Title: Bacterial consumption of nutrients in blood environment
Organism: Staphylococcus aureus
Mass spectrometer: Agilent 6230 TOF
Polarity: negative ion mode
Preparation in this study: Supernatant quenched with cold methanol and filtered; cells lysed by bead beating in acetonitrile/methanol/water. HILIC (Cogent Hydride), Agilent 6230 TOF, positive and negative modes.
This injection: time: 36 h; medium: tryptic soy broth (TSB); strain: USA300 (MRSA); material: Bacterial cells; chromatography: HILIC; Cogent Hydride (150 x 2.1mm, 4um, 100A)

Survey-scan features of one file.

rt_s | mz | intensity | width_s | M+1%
123 | 1085.023 | 2.1e4 | 13 | 26
123 | 466.063 | 1.9e4 | 10 | 20
123 | 368.086 | 1.6e4 | 9 | -
123 | 469.101 | 1.5e4 | 16 | -
123 | 336.092 | 1.5e4 | 17 | -
123 | 187.000 | 1.1e4 | 28 | -
123 | 372.091 | 6.1e3 | 5 | -
124 | 362.929 | 5.3e4 | 22 | -
124 | 530.979 | 2.0e4 | 13 | -
124 | 500.971 | 1.5e4 | 12 | -
125 | 453.136 | 4.7e4 | 11 | -
125 | 965.064 | 1.5e4 | 11 | -
125 | 326.038 | 7.7e3 | 18 | -
125 | 1183.003 | 6.7e3 | 11 | -
125 | 308.937 | 6.3e3 | 8 | -
125 | 748.915 | 5.8e3 | 11 | -
126 | 508.997 | 4.6e4 | 12 | -
126 | 628.955 | 3.1e4 | 12 | -
126 | 606.974 | 6.4e3 | 11 | -
127 | 1038.005 | 6.4e3 | 13 | -
127 | 846.893 | 6.2e3 | 11 | -
128 | 566.220 | 1.2e4 | 12 | -
128 | 537.192 | 6.0e3 | 15 | -
129 | 250.971 | 1.7e4 | 14 | -
129 | 571.130 | 1.6e4 | 22 | -
129 | 152.995 | 7.7e3 | 14 | -
130 | 483.146 | 1.6e4 | 26 | -
131 | 513.158 | 1.9e4 | 17 | -
131 | 611.799 | 6.5e3 | 34 | -
132 | 167.995 | 6.1e3 | 18 | -
133 | 608.835 | 2.7e4 | 34 | -
133 | 586.853 | 2.4e4 | 30 | -
133 | 985.956 | 6.6e3 | 14 | -
134 | 467.153 | 3.2e4 | 17 | 23
134 | 565.131 | 2.2e4 | 15 | -
134 | 514.829 | 1.0e4 | 27 | -
134 | 887.977 | 7.2e3 | 15 | 33
134 | 265.970 | 6.9e3 | 16 | -
134 | 865.995 | 6.5e3 | 12 | -
134 | 514.156 | 6.3e3 | 13 | -
135 | 768.018 | 2.4e4 | 13 | -
135 | 670.041 | 1.5e4 | 12 | -
135 | 788.191 | 1.5e4 | 10 | 30
135 | 1006.126 | 1.5e4 | 11 | 34
136 | 908.149 | 3.1e4 | 10 | 31
136 | 810.171 | 1.9e4 | 11 | 31
136 | 1126.086 | 9.8e3 | 9 | 36
136 | 596.192 | 6.5e3 | 18 | 34
137 | 354.069 | 1.3e4 | 16 | -
137 | 421.005 | 1.1e4 | 18 | -
137 | 354.125 | 9.0e3 | 14 | -
137 | 513.823 | 8.2e3 | 35 | -
138 | 622.167 | 1.1e4 | 8 | -
138 | 428.099 | 5.7e3 | 12 | -
140 | 621.156 | 3.6e4 | 13 | -
140 | 195.950 | 1.8e4 | 43 | -
140 | 608.195 | 1.2e4 | 10 | 34
140 | 398.093 | 1.1e4 | 23 | -
140 | 839.092 | 1.1e4 | 13 | 32
140 | 496.073 | 9.7e3 | 15 | -
140 | 1124.996 | 8.6e3 | 11 | -
140 | 741.116 | 7.8e3 | 16 | 47
141 | 523.179 | 3.0e4 | 13 | 43
141 | 711.105 | 2.8e4 | 11 | 20
141 | 907.059 | 1.5e4 | 12 | -
141 | 1027.017 | 1.4e4 | 12 | -
141 | 689.127 | 1.2e4 | 10 | -
141 | 929.042 | 8.9e3 | 12 | 35
141 | 496.862 | 7.4e3 | 36 | -
141 | 439.121 | 7.2e3 | 14 | 26
142 | 809.081 | 4.6e4 | 11 | 25
142 | 624.192 | 1.4e4 | 21 | -
142 | 395.190 | 8.1e3 | 11 | -
142 | 1015.380 | 7.8e3 | 15 | 50
143 | 831.123 | 1.6e4 | 16 | 35
143 | 384.080 | 1.5e4 | 27 | -
143 | 612.800 | 8.6e3 | 34 | -
144 | 917.401 | 4.9e4 | 13 | 49
144 | 655.246 | 1.3e4 | 11 | -
144 | 537.098 | 8.0e3 | 14 | -
145 | 819.424 | 4.5e4 | 12 | 45
145 | 1135.337 | 1.4e4 | 13 | 47
145 | 853.105 | 1.3e4 | 18 | -
145 | 62.964 | 1.1e4 | 43 | -
146 | 951.082 | 1.7e4 | 16 | 32
146 | 482.057 | 1.5e4 | 24 | -
146 | 584.190 | 5.8e3 | 21 | -
146 | 672.175 | 5.7e3 | 22 | 34
147 | 583.198 | 1.2e4 | 20 | -
148 | 1037.371 | 6.8e3 | 9 | -
148 | 1069.146 | 5.9e3 | 25 | 54
149 | 649.259 | 3.4e4 | 14 | 34
149 | 747.236 | 2.6e4 | 14 | 36
149 | 971.169 | 1.9e4 | 23 | 35
149 | 453.137 | 1.8e4 | 12 | -
149 | 510.160 | 1.7e4 | 21 | -
149 | 551.118 | 1.3e4 | 11 | -
149 | 867.194 | 1.0e4 | 13 | 35
149 | 543.134 | 9.1e3 | 21 | -
150 | 652.221 | 1.0e4 | 15 | 44
150 | 965.171 | 1.0e4 | 13 | -
150 | 924.748 | 6.1e3 | 19 | -
150 | 1022.720 | 6.0e3 | 8 | -
151 | 632.793 | 8.9e3 | 29 | -
151 | 753.945 | 5.8e3 | 14 | -
152 | 873.192 | 1.7e4 | 23 | 33
152 | 655.226 | 1.3e4 | 14 | -
152 | 766.791 | 8.0e3 | 19 | -
152 | 468.043 | 7.3e3 | 24 | -
152 | 1091.127 | 6.2e3 | 20 | -
153 | 536.008 | 1.7e4 | 18 | -
153 | 514.826 | 1.0e4 | 10 | -
154 | 414.090 | 2.6e4 | 19 | -
154 | 826.770 | 2.2e4 | 32 | -
154 | 619.826 | 1.2e4 | 20 | -
154 | 512.070 | 1.1e4 | 17 | -
155 | 668.815 | 2.0e4 | 19 | -
155 | 655.967 | 1.8e4 | 16 | 16
155 | 717.803 | 1.4e4 | 22 | -
155 | 777.784 | 1.1e4 | 17 | -
155 | 429.031 | 9.7e3 | 12 | -
155 | 370.064 | 7.3e3 | 17 | -
155 | 873.904 | 6.3e3 | 16 | -
155 | 856.154 | 6.0e3 | 10 | -
156 | 638.206 | 2.4e4 | 16 | 39
156 | 414.876 | 1.4e4 | 35 | -
156 | 469.100 | 1.3e4 | 46 | -
156 | 651.097 | 9.2e3 | 30 | -
156 | 235.946 | 6.9e3 | 19 | -
156 | 308.939 | 6.9e3 | 42 | -
156 | 331.053 | 5.9e3 | 12 | -
157 | 557.990 | 1.1e4 | 22 | -
157 | 432.856 | 8.9e3 | 46 | -
157 | 775.926 | 5.9e3 | 17 | -
158 | 614.206 | 3.1e4 | 18 | 29
158 | 439.041 | 1.0e4 | 12 | -
158 | 679.806 | 9.9e3 | 23 | -
159 | 335.960 | 4.5e4 | 26 | -
159 | 685.241 | 1.2e4 | 21 | 41
159 | 946.729 | 9.1e3 | 24 | -
159 | 540.174 | 8.3e3 | 12 | -
159 | 564.207 | 6.0e3 | 14 | -
160 | 409.144 | 3.5e4 | 21 | -
160 | 334.880 | 1.5e4 | 52 | -
160 | 701.049 | 1.2e4 | 17 | 21
160 | 239.074 | 7.7e3 | 12 | -
161 | 314.904 | 5.3e4 | 68 | -
161 | 848.752 | 1.9e4 | 29 | -
161 | 291.047 | 7.7e3 | 10 | -
162 | 1017.971 | 3.8e4 | 40 | 23
162 | 423.159 | 3.3e4 | 23 | -
162 | 550.024 | 2.4e4 | 16 | -
162 | 1115.949 | 2.3e4 | 38 | 27
162 | 437.174 | 1.7e4 | 22 | 29
162 | 294.870 | 1.2e4 | 12 | -
162 | 224.865 | 1.0e4 | 52 | -
162 | 394.955 | 9.5e3 | 20 | -
162 | 478.064 | 6.8e3 | 13 | -
162 | 1038.000 | 6.7e3 | 27 | -
162 | 603.072 | 6.1e3 | 19 | -
163 | 307.006 | 4.7e4 | 28 | -
163 | 166.973 | 3.8e4 | 46 | -
163 | 453.051 | 3.4e4 | 19 | 31
163 | 212.910 | 2.6e4 | 21 | -
163 | 887.918 | 1.9e4 | 15 | 19
163 | 568.199 | 1.6e4 | 14 | -
163 | 352.889 | 1.5e4 | 28 | -
163 | 395.126 | 1.3e4 | 16 | -
163 | 941.314 | 1.1e4 | 17 | 38
163 | 581.091 | 9.6e3 | 20 | -
163 | 410.148 | 8.1e3 | 25 | -
163 | 337.052 | 8.0e3 | 19 | -
163 | 985.897 | 7.8e3 | 13 | -
163 | 211.913 | 5.9e3 | 19 | -
163 | 231.044 | 5.8e3 | 8 | -
164 | 229.042 | 1.6e4 | 14 | -
164 | 268.988 | 1.5e4 | 25 | -
164 | 612.157 | 1.4e4 | 22 | -
164 | 242.076 | 9.4e3 | 23 | -
164 | 380.084 | 8.8e3 | 14 | -
164 | 336.962 | 6.2e3 | 33 | -
164 | 788.774 | 6.1e3 | 21 | -
165 | 1056.969 | 3.7e4 | 26 | -
165 | 234.029 | 2.0e4 | 63 | -
165 | 789.942 | 1.7e4 | 17 | 20
165 | 168.987 | 1.7e4 | 49 | -
165 | 197.894 | 1.3e4 | 28 | -
165 | 1009.161 | 1.1e4 | 15 | 37
165 | 171.009 | 8.0e3 | 83 | -
165 | 791.227 | 7.6e3 | 15 | 41
165 | 198.894 | 6.0e3 | 21 | -
166 | 572.005 | 3.7e4 | 18 | 17
166 | 911.184 | 2.8e4 | 14 | 33
166 | 296.978 | 2.4e4 | 14 | -
166 | 484.116 | 2.1e4 | 22 | -
166 | 254.911 | 1.8e4 | 23 | -
166 | 523.090 | 1.2e4 | 12 | -
166 | 553.123 | 1.1e4 | 48 | -
166 | 522.091 | 8.8e3 | 15 | -
166 | 670.987 | 8.6e3 | 18 | 39
